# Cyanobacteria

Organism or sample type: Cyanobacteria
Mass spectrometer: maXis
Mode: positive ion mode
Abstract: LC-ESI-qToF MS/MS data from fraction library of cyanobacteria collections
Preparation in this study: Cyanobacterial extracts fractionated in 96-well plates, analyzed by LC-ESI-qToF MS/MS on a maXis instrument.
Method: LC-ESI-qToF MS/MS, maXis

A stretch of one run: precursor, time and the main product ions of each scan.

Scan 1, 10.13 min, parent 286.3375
80.0072 (3)
212.8849 (3)
215.2050 (3)
223.0898 (3)
233.1143 (3)
243.8738 (4)
251.9035 (3)
268.3012 (3)
269.3105 (3)
284.2939 (100)

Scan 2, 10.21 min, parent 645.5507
226.9465 (56)
284.2993 (57)
300.2821 (56)
421.1920 (69)
442.8649 (100)
453.3193 (56)
456.9274 (57)
582.3936 (56)
611.4228 (57)
632.6295 (56)

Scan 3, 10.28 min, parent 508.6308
155.0845 (69)
158.9658 (71)
268.3055 (64)
268.9708 (58)
271.2632 (61)
271.3255 (64)
272.9503 (70)
306.8969 (90)
395.7316 (58)
492.5562 (100)

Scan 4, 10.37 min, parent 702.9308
158.9631 (31)
226.9511 (81)
294.9376 (20)
362.9242 (23)
378.8957 (10)
430.9136 (100)
494.5656 (11)
498.9016 (29)
566.8888 (22)
656.5947 (10)

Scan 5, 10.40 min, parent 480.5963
185.0111 (47)
226.9490 (89)
228.2700 (100)
255.2844 (46)
339.3484 (46)
355.7764 (68)
388.8434 (44)
413.2569 (47)
441.3595 (50)
478.5329 (52)

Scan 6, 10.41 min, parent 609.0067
229.0041 (83)
242.9278 (92)
329.1882 (85)
404.9362 (88)
472.8929 (100)
541.8674 (83)
544.0464 (87)
573.8397 (100)
589.4253 (83)
606.3707 (90)

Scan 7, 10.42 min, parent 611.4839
269.0133 (48)
277.1767 (75)
283.2627 (49)
472.9130 (57)
474.9433 (72)
575.8665 (57)
582.4062 (52)
590.3815 (47)
608.9352 (100)
609.0702 (90)

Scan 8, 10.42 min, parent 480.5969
184.8864 (65)
227.9511 (77)
242.2825 (72)
269.3005 (81)
270.3104 (75)
276.9622 (67)
406.7315 (67)
413.2623 (68)
431.7391 (72)
478.5362 (100)

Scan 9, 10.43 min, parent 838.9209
158.9623 (22)
226.9516 (100)
242.9275 (10)
310.9076 (10)
362.9248 (13)
498.9099 (22)
566.8839 (31)
634.8838 (13)
702.8634 (17)
770.8498 (14)

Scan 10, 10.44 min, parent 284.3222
78.1089 (80)
109.1032 (77)
141.1699 (100)
213.0446 (80)
216.9250 (72)
219.1753 (83)
225.2347 (78)
266.2864 (67)
266.8671 (91)
268.3058 (86)

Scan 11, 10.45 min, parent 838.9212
226.9506 (100)
294.9386 (12)
322.8542 (9)
362.9223 (21)
430.9113 (26)
498.8974 (11)
566.8896 (28)
613.0621 (11)
634.8735 (14)
702.8626 (43)

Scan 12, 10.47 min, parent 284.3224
51.9782 (85)
123.1211 (92)
135.0520 (85)
169.1211 (73)
174.9696 (77)
189.1695 (73)
202.8678 (70)
215.8973 (82)
218.1191 (88)
233.9048 (100)

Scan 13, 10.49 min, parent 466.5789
144.0775 (100)
178.2221 (69)
204.8710 (79)
233.2878 (88)
241.2810 (73)
281.1608 (83)
296.3406 (83)
320.2180 (87)
354.6891 (92)
425.4787 (92)

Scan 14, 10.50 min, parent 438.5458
165.0218 (71)
214.2494 (57)
226.9451 (59)
242.2856 (62)
288.9274 (64)
350.7952 (64)
371.1615 (100)
389.3226 (71)
399.2073 (61)
429.2589 (58)

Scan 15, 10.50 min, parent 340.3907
135.1123 (31)
149.1342 (28)
212.2064 (26)
216.1725 (30)
302.0330 (27)
303.1960 (26)
303.3019 (30)
304.3022 (29)
306.2630 (26)
338.3426 (100)

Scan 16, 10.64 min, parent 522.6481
184.8922 (32)
226.9481 (36)
252.8711 (50)
270.3140 (66)
388.8509 (100)
456.8399 (36)
519.3576 (30)
520.1314 (31)
520.5809 (96)
520.8275 (39)

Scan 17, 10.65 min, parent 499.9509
158.9625 (24)
226.9522 (100)
227.9588 (15)
320.8583 (20)
362.9245 (33)
363.9281 (13)
430.9109 (12)
495.5700 (11)
496.5733 (74)
497.5718 (28)

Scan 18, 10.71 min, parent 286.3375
116.0676 (6)
133.1008 (7)
164.7995 (6)
189.1670 (6)
216.9270 (9)
217.1800 (7)
243.8963 (7)
284.2595 (7)
284.2953 (100)
284.3331 (15)

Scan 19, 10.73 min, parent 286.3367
132.9881 (16)
174.0626 (11)
184.9758 (11)
216.9305 (10)
243.8819 (18)
255.0172 (12)
269.2941 (11)
270.1797 (10)
284.2949 (100)
284.3301 (38)

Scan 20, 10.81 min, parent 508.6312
226.9472 (83)
243.2936 (66)
270.3112 (87)
307.9047 (61)
308.8920 (74)
441.2974 (100)
457.1567 (72)
473.0720 (70)
506.5253 (87)
506.5599 (74)

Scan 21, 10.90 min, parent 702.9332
158.9624 (19)
226.9508 (87)
362.9250 (20)
363.1776 (8)
430.9142 (100)
431.9184 (10)
494.5619 (8)
498.9024 (12)
566.8881 (23)
634.8629 (8)

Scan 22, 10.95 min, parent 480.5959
158.9621 (72)
226.9503 (75)
243.2914 (80)
248.1319 (94)
318.9806 (86)
343.1276 (73)
441.2991 (83)
444.8243 (100)
478.2945 (73)
478.5095 (72)

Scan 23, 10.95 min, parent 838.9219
158.9646 (29)
226.9524 (100)
227.9550 (18)
362.9258 (26)
430.9168 (27)
498.9011 (17)
566.8865 (30)
634.8747 (19)
702.8644 (33)
770.8461 (22)

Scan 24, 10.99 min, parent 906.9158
226.9503 (100)
362.9248 (23)
430.9124 (21)
498.9008 (11)
566.8887 (13)
634.8748 (55)
702.8679 (26)
703.8630 (17)
770.8451 (34)
838.8378 (18)

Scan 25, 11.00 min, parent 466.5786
74.0138 (75)
158.9616 (72)
242.2954 (70)
262.9420 (72)
352.8174 (74)
400.2967 (100)
446.2845 (100)
463.2221 (83)
464.2816 (75)
464.4649 (77)

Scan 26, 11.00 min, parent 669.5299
158.9636 (44)
226.9508 (100)
294.9370 (33)
301.1755 (24)
362.9276 (56)
430.9113 (64)
449.1431 (22)
566.8890 (30)
588.2902 (21)
667.9839 (21)

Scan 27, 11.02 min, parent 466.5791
158.9642 (93)
185.9487 (40)
226.9481 (100)
308.9009 (53)
332.9135 (41)
339.7188 (53)
431.2851 (40)
463.4924 (49)
463.7666 (43)
464.5215 (61)

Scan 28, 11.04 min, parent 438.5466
197.0135 (51)
214.2560 (50)
225.1725 (64)
226.9496 (70)
242.2940 (52)
264.8142 (47)
301.1780 (77)
324.9678 (53)
371.1638 (100)
395.3450 (63)

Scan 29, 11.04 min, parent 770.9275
158.9630 (28)
226.9516 (100)
228.9631 (9)
299.2113 (9)
362.9286 (16)
430.9143 (47)
498.9041 (27)
566.8867 (26)
567.8892 (8)
634.8809 (21)

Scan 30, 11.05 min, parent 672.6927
158.9621 (8)
226.9501 (19)
362.9246 (6)
430.9045 (7)
662.1411 (6)
669.4656 (100)
669.6241 (5)
669.9701 (49)
670.4704 (38)
670.9671 (6)

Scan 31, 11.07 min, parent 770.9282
158.9650 (25)
226.9501 (100)
362.9265 (39)
430.9147 (92)
498.9000 (97)
499.9139 (14)
500.9052 (24)
566.8917 (68)
634.8752 (48)
702.8605 (16)

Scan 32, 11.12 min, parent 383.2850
201.0693 (6)
229.0977 (8)
231.1129 (7)
247.1348 (10)
259.1511 (12)
315.2100 (15)
342.2208 (100)
343.2276 (14)
344.2196 (39)
345.2208 (21)

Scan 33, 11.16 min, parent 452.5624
100.1163 (96)
168.0671 (88)
216.9219 (77)
228.2670 (68)
235.1695 (100)
275.1576 (79)
318.1773 (70)
371.1515 (84)
413.2063 (75)
413.2652 (77)

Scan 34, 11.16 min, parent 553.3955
226.9467 (6)
254.2800 (8)
385.1476 (7)
441.2108 (13)
497.2800 (100)
498.2826 (60)
499.2869 (14)
550.6168 (10)
551.3517 (9)
551.6298 (17)

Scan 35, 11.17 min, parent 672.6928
109.0971 (6)
146.1161 (17)
147.1169 (7)
217.0861 (7)
226.9546 (6)
639.8843 (6)
669.4640 (100)
669.9656 (76)
670.4663 (50)
670.9675 (23)

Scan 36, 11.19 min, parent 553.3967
216.9248 (6)
226.9503 (6)
441.2194 (7)
442.2200 (13)
497.2789 (100)
498.2820 (35)
499.2850 (13)
550.6246 (10)
551.3439 (7)
551.6243 (11)

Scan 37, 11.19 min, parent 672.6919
226.9549 (16)
430.9129 (14)
607.7236 (14)
640.9471 (17)
669.4633 (83)
669.9676 (100)
670.0635 (24)
670.4670 (85)
670.6270 (23)
670.9709 (33)

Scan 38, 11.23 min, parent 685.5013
158.9657 (88)
226.9495 (100)
232.8985 (82)
242.9197 (80)
243.9427 (80)
379.9099 (75)
430.9060 (88)
649.4265 (90)
673.2498 (77)
683.4258 (90)

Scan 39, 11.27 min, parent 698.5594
146.1218 (15)
158.8589 (13)
158.9615 (29)
226.9503 (100)
311.2866 (18)
362.9280 (30)
430.9142 (42)
498.9000 (13)
566.8918 (40)
669.4624 (12)

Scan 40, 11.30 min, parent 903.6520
226.9521 (100)
362.9277 (27)
498.8985 (17)
537.2354 (19)
538.2599 (16)
565.2391 (15)
625.2638 (15)
634.8734 (23)
702.8679 (36)
770.8458 (31)

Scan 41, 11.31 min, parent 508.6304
147.9869 (75)
256.2794 (64)
334.9605 (64)
371.1535 (88)
372.1703 (77)
439.1541 (84)
469.3191 (90)
484.1462 (67)
500.0222 (62)
506.5713 (100)

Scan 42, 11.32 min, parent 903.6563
158.9623 (22)
226.9490 (100)
294.9380 (26)
362.9236 (28)
430.9148 (29)
498.8989 (35)
566.8923 (27)
634.8769 (15)
702.8697 (24)
770.8581 (21)

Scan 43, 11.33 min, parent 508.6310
107.9655 (72)
240.2686 (73)
251.2350 (68)
256.2965 (100)
271.3199 (99)
371.1568 (83)
438.2559 (68)
472.7663 (72)
505.3165 (64)
506.5632 (99)

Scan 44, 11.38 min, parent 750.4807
158.9660 (4)
226.9508 (6)
693.3430 (4)
694.3499 (5)
709.3783 (100)
710.3803 (54)
711.3779 (55)
712.3781 (29)
713.3863 (4)
746.8478 (6)

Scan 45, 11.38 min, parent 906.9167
158.9608 (22)
226.9494 (100)
362.9219 (22)
498.9016 (21)
566.8871 (23)
634.8735 (14)
702.8593 (15)
770.8510 (21)
903.5637 (15)
904.5610 (15)

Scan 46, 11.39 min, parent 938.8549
226.9497 (100)
260.1356 (11)
362.9227 (25)
388.8541 (11)
420.9092 (11)
430.9138 (22)
494.5547 (14)
522.5989 (13)
566.8798 (11)
702.8846 (12)

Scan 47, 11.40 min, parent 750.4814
693.3469 (3)
695.3486 (2)
709.3775 (100)
710.3828 (42)
711.3784 (44)
712.3798 (18)
713.3844 (3)
746.8432 (4)
747.8507 (4)

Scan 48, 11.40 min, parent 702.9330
158.9617 (43)
226.9506 (100)
289.0987 (10)
362.9259 (28)
430.9144 (67)
498.8992 (18)
566.8882 (17)
698.9827 (28)
699.4886 (20)
701.4158 (10)

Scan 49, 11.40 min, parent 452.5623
226.9517 (38)
228.2726 (43)
257.3098 (38)
268.8695 (40)
268.9022 (48)
282.3156 (39)
320.2278 (37)
352.8021 (34)
385.1804 (100)
393.8771 (47)

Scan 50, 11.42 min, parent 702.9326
226.9504 (75)
345.1585 (16)
362.9239 (45)
430.9135 (100)
431.9190 (19)
498.8957 (34)
566.8877 (23)
698.9860 (41)
699.4903 (32)
699.9925 (13)

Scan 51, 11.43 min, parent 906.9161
158.9608 (17)
226.9499 (100)
294.9410 (16)
362.9239 (13)
430.9126 (19)
494.5610 (13)
566.8871 (18)
634.8692 (15)
702.8695 (20)
903.5558 (27)

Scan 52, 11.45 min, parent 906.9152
227.0046 (100)
363.0096 (24)
431.0165 (31)
567.0275 (18)
626.4234 (22)
635.0261 (53)
703.0344 (32)
771.0367 (32)
903.7802 (33)
904.7846 (39)

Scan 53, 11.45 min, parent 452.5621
145.0140 (65)
228.0123 (73)
259.0926 (65)
260.1187 (83)
261.0888 (82)
347.2247 (73)
385.2488 (77)
386.2689 (73)
450.1884 (65)
450.3531 (100)

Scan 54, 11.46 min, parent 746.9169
159.0021 (3)
227.0103 (2)
693.5143 (4)
695.5205 (3)
709.5516 (100)
710.5554 (32)
711.5500 (21)

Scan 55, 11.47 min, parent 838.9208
159.0388 (10)
227.0601 (100)
228.0668 (11)
363.0993 (28)
431.1233 (47)
567.1653 (38)
635.1841 (47)
703.2070 (20)
771.2157 (14)
772.2431 (11)

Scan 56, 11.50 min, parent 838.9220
159.0414 (24)
227.0591 (100)
295.0748 (17)
363.1047 (24)
431.1152 (16)
499.1373 (11)
567.1645 (34)
635.1856 (34)
703.1990 (30)
771.2194 (20)

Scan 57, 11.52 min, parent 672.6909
130.0508 (25)
227.0611 (25)
337.0854 (19)
363.1121 (22)
473.1264 (25)
669.7850 (100)
669.9714 (18)
670.2885 (81)
670.7944 (40)
670.9426 (23)

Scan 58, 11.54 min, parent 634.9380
159.0391 (28)
227.0604 (100)
258.8992 (7)
295.0816 (9)
363.1048 (53)
365.1032 (11)
431.1204 (47)
432.1299 (8)
482.7585 (9)
499.1441 (14)

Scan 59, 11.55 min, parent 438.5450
186.9737 (52)
206.1570 (73)
227.0740 (53)
301.3250 (58)
303.7448 (48)
371.3440 (100)
372.3414 (58)
373.8652 (70)
431.1177 (49)
436.9141 (55)

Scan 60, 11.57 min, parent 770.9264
159.0000 (22)
227.0065 (100)
363.0143 (43)
417.1099 (36)
431.0185 (71)
473.1877 (40)
474.1947 (16)
494.6910 (13)
499.0209 (56)
567.0237 (18)

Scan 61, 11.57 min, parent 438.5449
157.1366 (24)
242.9839 (29)
293.1804 (27)
301.2455 (21)
322.9260 (28)
324.9568 (34)
357.8857 (24)
371.2454 (100)
372.2607 (18)
435.4834 (28)

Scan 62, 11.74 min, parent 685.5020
139.1125 (44)
147.0613 (44)
158.9633 (81)
226.9495 (82)
248.1312 (45)
280.9837 (45)
321.1904 (44)
327.1587 (44)
430.9098 (62)
683.4346 (100)

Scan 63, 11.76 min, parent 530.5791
107.0679 (16)
158.9626 (32)
226.9502 (100)
316.1651 (16)
329.2574 (16)
359.1439 (16)
496.3370 (21)
498.9158 (31)
527.9342 (21)
528.5507 (22)

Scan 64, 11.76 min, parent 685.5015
67.0103 (61)
158.9696 (54)
226.9503 (91)
227.9488 (52)
243.9403 (73)
285.1454 (65)
362.9266 (100)
486.4000 (57)
523.5886 (51)
683.4357 (59)

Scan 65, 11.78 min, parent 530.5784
99.9611 (19)
158.9646 (21)
224.7664 (22)
226.9529 (100)
329.2353 (20)
352.8029 (24)
359.1096 (22)
362.9247 (37)
430.9206 (22)
528.5475 (82)

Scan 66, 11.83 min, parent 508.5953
102.0911 (17)
108.0833 (17)
255.2816 (19)
256.2635 (100)
284.2948 (73)
465.6931 (19)
466.5007 (23)
469.3242 (18)
469.8050 (19)
506.5621 (23)

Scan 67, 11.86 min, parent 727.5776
226.9538 (65)
320.8716 (17)
335.1725 (17)
430.9141 (17)
547.0079 (19)
592.8057 (24)
685.4285 (100)
686.4357 (43)
687.4487 (24)
721.8705 (17)

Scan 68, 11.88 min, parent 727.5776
226.9518 (28)
371.1578 (20)
457.8340 (24)
635.8991 (20)
685.4340 (100)
686.4332 (54)
702.7995 (20)
724.7696 (35)
724.9731 (20)
725.4904 (37)

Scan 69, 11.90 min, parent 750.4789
158.9648 (13)
226.9521 (24)
653.3051 (10)
694.3406 (9)
709.3792 (100)
710.3833 (46)
711.3773 (62)
712.3794 (32)
746.8517 (11)
747.8464 (13)

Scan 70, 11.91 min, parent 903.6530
158.9603 (25)
226.9508 (100)
362.9247 (47)
430.9142 (28)
431.9173 (16)
498.8972 (16)
566.8886 (24)
634.8890 (24)
702.8669 (13)
770.8478 (18)

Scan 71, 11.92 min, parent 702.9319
158.9632 (19)
226.9513 (61)
362.9265 (23)
430.9132 (100)
498.8991 (26)
499.9011 (8)
566.8894 (19)
634.8759 (7)
698.9919 (9)
699.4987 (7)

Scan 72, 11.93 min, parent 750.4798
226.9498 (20)
362.9305 (11)
430.9048 (9)
693.3356 (15)
709.3825 (100)
710.3849 (43)
711.3797 (42)
712.3807 (36)
713.3958 (11)
746.8473 (20)

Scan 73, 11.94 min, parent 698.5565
158.9628 (28)
226.9525 (100)
311.3053 (12)
357.1443 (12)
362.9253 (17)
430.9153 (81)
498.8987 (18)
566.8865 (32)
634.8636 (15)
634.9037 (14)

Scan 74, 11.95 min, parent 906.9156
158.9627 (18)
226.9525 (100)
362.9272 (27)
430.9154 (24)
498.9010 (21)
634.8785 (19)
702.8610 (13)
770.8514 (20)
903.5817 (14)
904.5679 (19)

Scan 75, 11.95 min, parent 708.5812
226.9515 (44)
439.2032 (35)
440.2042 (32)
495.2667 (100)
496.2736 (93)
551.3312 (67)
552.3338 (36)
607.3865 (41)
663.4514 (69)
664.4562 (88)

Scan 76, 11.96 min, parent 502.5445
66.0189 (39)
226.9505 (100)
238.2436 (46)
334.6957 (35)
362.9553 (39)
388.8427 (41)
395.8559 (39)
466.8368 (34)
497.8991 (38)
500.5177 (73)

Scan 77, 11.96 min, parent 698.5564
158.9630 (10)
226.9526 (100)
227.9537 (9)
301.2230 (7)
311.2951 (6)
362.9278 (14)
430.9153 (36)
498.9096 (7)
566.8923 (25)
634.8841 (9)

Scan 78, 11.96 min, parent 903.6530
158.9643 (14)
226.9523 (100)
362.9264 (25)
430.9147 (22)
634.8800 (12)
635.8746 (13)
702.8643 (15)
770.8414 (20)
885.5579 (15)
886.5620 (20)

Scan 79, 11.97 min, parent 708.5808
439.2023 (21)
440.2069 (10)
495.2636 (100)
496.2690 (31)
551.3286 (44)
552.3337 (14)
607.3913 (25)
608.3938 (9)
663.4540 (62)
664.4556 (33)

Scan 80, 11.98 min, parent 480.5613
158.9595 (33)
226.9645 (29)
228.2354 (41)
228.2823 (37)
229.2385 (33)
256.2639 (100)
257.2660 (41)
279.0797 (28)
340.3466 (29)
435.3654 (27)

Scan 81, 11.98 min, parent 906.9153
158.9618 (22)
226.9525 (100)
362.9285 (29)
430.9106 (21)
498.9047 (16)
702.8692 (20)
770.8494 (20)
885.5457 (17)
903.5674 (29)
904.5652 (23)

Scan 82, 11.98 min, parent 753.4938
226.9535 (14)
685.4348 (100)
686.4371 (34)
687.4424 (11)
694.1868 (5)
694.3616 (7)
709.3843 (42)
710.3868 (12)
711.3821 (33)
712.3829 (13)

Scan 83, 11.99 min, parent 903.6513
226.9529 (100)
241.1795 (22)
362.9237 (37)
430.9156 (43)
498.9005 (44)
566.8848 (22)
634.8755 (22)
702.8625 (31)
885.5557 (31)
886.5543 (35)

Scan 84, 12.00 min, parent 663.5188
362.9255 (43)
383.1435 (46)
430.9115 (25)
439.2031 (100)
440.2050 (30)
495.2633 (56)
496.2630 (31)
551.3239 (53)
607.3900 (59)
608.3932 (26)

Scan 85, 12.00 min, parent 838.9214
158.9635 (25)
175.1253 (16)
226.9512 (100)
362.9298 (15)
430.9128 (29)
566.8903 (31)
568.8888 (14)
634.8817 (23)
702.8620 (43)
770.8544 (16)

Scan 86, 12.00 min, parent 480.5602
102.0915 (20)
130.1240 (20)
228.2319 (42)
256.2631 (100)
257.2706 (23)
284.2909 (22)
327.3459 (21)
422.0784 (21)
461.0750 (21)
478.5409 (22)

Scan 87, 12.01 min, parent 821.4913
158.0999 (10)
161.1059 (12)
163.1262 (16)
226.9522 (35)
298.9250 (11)
354.8911 (10)
685.4359 (100)
686.4382 (58)
687.4501 (16)
688.4360 (11)

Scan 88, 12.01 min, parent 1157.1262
226.9515 (17)
362.9261 (9)
430.9167 (8)
472.8970 (5)
494.5652 (100)
495.5677 (37)
496.5748 (5)
498.8982 (9)
685.4341 (4)
686.4365 (4)

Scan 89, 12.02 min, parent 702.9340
226.9505 (58)
294.9384 (11)
362.9247 (42)
430.9139 (100)
495.2619 (30)
498.8988 (33)
551.3251 (11)
663.4512 (35)
698.9874 (11)
701.4072 (93)

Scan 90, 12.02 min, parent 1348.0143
226.9516 (3)
362.9227 (4)
685.4364 (100)
686.4379 (55)
687.1307 (3)
687.4410 (23)
688.4481 (4)
702.8651 (3)
703.4367 (4)
838.8662 (3)

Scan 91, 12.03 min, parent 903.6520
226.9489 (100)
362.9208 (34)
430.9099 (13)
566.8899 (15)
702.8616 (22)
770.8533 (29)
825.5356 (19)
885.5575 (18)
886.5529 (19)
887.5581 (14)

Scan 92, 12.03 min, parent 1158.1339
226.9512 (27)
362.9233 (9)
430.9140 (20)
494.5660 (100)
495.5695 (63)
496.5713 (11)
498.8984 (27)
540.8944 (6)
566.8945 (10)
685.4336 (23)

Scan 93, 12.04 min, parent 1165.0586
159.0009 (15)
227.0072 (29)
363.0112 (21)
431.0173 (15)
499.0253 (22)
500.0288 (12)
685.6016 (100)
686.6044 (65)
687.6060 (18)
704.6163 (14)

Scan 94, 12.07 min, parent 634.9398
159.0418 (34)
227.0595 (100)
228.0701 (8)
260.7208 (8)
363.1030 (48)
431.1208 (59)
432.1182 (9)
499.1393 (26)
567.1564 (12)
569.5801 (14)

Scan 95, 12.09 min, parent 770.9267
159.0390 (32)
223.8905 (10)
227.0605 (100)
323.0025 (9)
363.1032 (30)
431.1222 (38)
499.1407 (58)
567.1586 (25)
635.1856 (18)
726.7289 (11)

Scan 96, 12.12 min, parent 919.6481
227.0596 (31)
503.4888 (21)
535.4892 (19)
559.5038 (24)
560.5228 (25)
591.5452 (100)
592.5491 (36)
659.6083 (22)
660.6089 (21)
677.6200 (24)

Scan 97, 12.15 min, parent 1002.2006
227.0611 (41)
363.1023 (28)
431.1205 (25)
466.7637 (20)
494.8024 (20)
495.8095 (18)
522.8475 (100)
523.8485 (48)
524.8548 (25)
635.1747 (18)

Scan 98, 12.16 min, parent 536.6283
130.0465 (35)
201.0513 (39)
218.2044 (34)
295.0851 (34)
472.0237 (50)
503.3456 (100)
510.6049 (37)
532.4150 (45)
533.5841 (81)
534.7379 (52)

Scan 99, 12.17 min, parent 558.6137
159.0464 (52)
212.1323 (52)
227.0592 (97)
295.0842 (100)
421.0827 (45)
488.2478 (48)
493.4861 (51)
556.6047 (51)
556.7433 (54)
558.6068 (48)

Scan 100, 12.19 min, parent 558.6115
91.0217 (42)
159.0407 (84)
227.0586 (100)
235.2375 (39)
313.3300 (45)
353.0656 (53)
421.0904 (48)
423.2936 (41)
556.6368 (47)
556.7636 (41)

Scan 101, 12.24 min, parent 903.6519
227.0605 (100)
363.1005 (30)
460.4416 (35)
492.4859 (31)
493.4922 (25)
519.4854 (47)
520.4948 (82)
606.5754 (68)
635.5897 (34)
771.2088 (36)

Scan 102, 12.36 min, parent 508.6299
111.1163 (58)
256.2589 (56)
256.3003 (100)
284.2996 (46)
296.3240 (51)
371.1625 (75)
412.8070 (57)
439.1491 (70)
440.1525 (68)
464.5261 (47)

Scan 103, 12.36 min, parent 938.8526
226.9506 (100)
262.8527 (12)
294.9493 (13)
362.9281 (34)
430.9181 (38)
431.9145 (17)
537.2148 (14)
566.8865 (16)
617.4565 (13)
702.8536 (18)

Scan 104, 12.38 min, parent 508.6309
213.1205 (62)
256.2637 (91)
270.3130 (63)
323.0193 (68)
348.0542 (67)
371.1568 (99)
438.2680 (62)
439.1452 (100)
506.5216 (78)
506.5670 (70)

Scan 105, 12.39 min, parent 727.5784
158.9703 (2)
226.9513 (7)
320.8643 (2)
685.4352 (100)
686.4401 (52)
687.4442 (14)
688.4438 (6)

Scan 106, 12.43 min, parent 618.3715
315.0580 (70)
317.0551 (54)
333.0675 (100)
335.0667 (51)
521.2216 (77)
522.2252 (39)
523.2258 (29)
577.2860 (69)
578.2908 (63)
579.2843 (56)

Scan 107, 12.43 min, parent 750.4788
226.9496 (52)
362.9219 (18)
685.4348 (29)
686.4366 (28)
709.3829 (100)
710.3901 (68)
711.3832 (91)
712.3856 (29)
746.8482 (20)
747.8495 (34)

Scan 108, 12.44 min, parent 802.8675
146.1178 (30)
158.9615 (18)
226.9515 (100)
227.9565 (14)
362.9296 (14)
430.9160 (55)
498.9008 (24)
566.8864 (28)
634.8748 (23)
702.8591 (17)

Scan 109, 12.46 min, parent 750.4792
226.9515 (23)
522.6085 (16)
685.4322 (27)
686.4637 (13)
709.3805 (100)
710.3803 (45)
711.3806 (46)
712.3854 (30)
746.8414 (16)
747.8572 (24)

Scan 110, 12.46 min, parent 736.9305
158.9625 (10)
226.9498 (100)
227.9599 (11)
294.9411 (22)
362.9227 (43)
401.9401 (13)
430.9125 (75)
430.9500 (13)
498.9117 (20)
733.8334 (11)

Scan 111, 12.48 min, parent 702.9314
158.9632 (46)
226.9520 (63)
227.9529 (9)
362.9244 (36)
430.9157 (100)
431.9121 (10)
498.9016 (15)
566.8915 (30)
567.9067 (8)
634.8828 (10)

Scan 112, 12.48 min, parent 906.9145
158.9638 (18)
226.9519 (100)
294.9364 (13)
362.9265 (20)
430.9146 (19)
498.9037 (14)
634.8737 (17)
702.8644 (23)
770.8516 (23)
838.8488 (17)

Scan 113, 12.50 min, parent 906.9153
158.9639 (16)
226.9522 (100)
294.9392 (11)
362.9269 (15)
430.9153 (23)
498.9020 (13)
631.2526 (9)
634.8788 (15)
702.8669 (20)
770.8479 (21)

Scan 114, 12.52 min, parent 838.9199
158.9782 (14)
226.9731 (100)
227.9777 (9)
362.9613 (30)
430.9579 (36)
498.9489 (14)
566.9453 (39)
634.9382 (18)
702.9359 (34)
703.9383 (10)
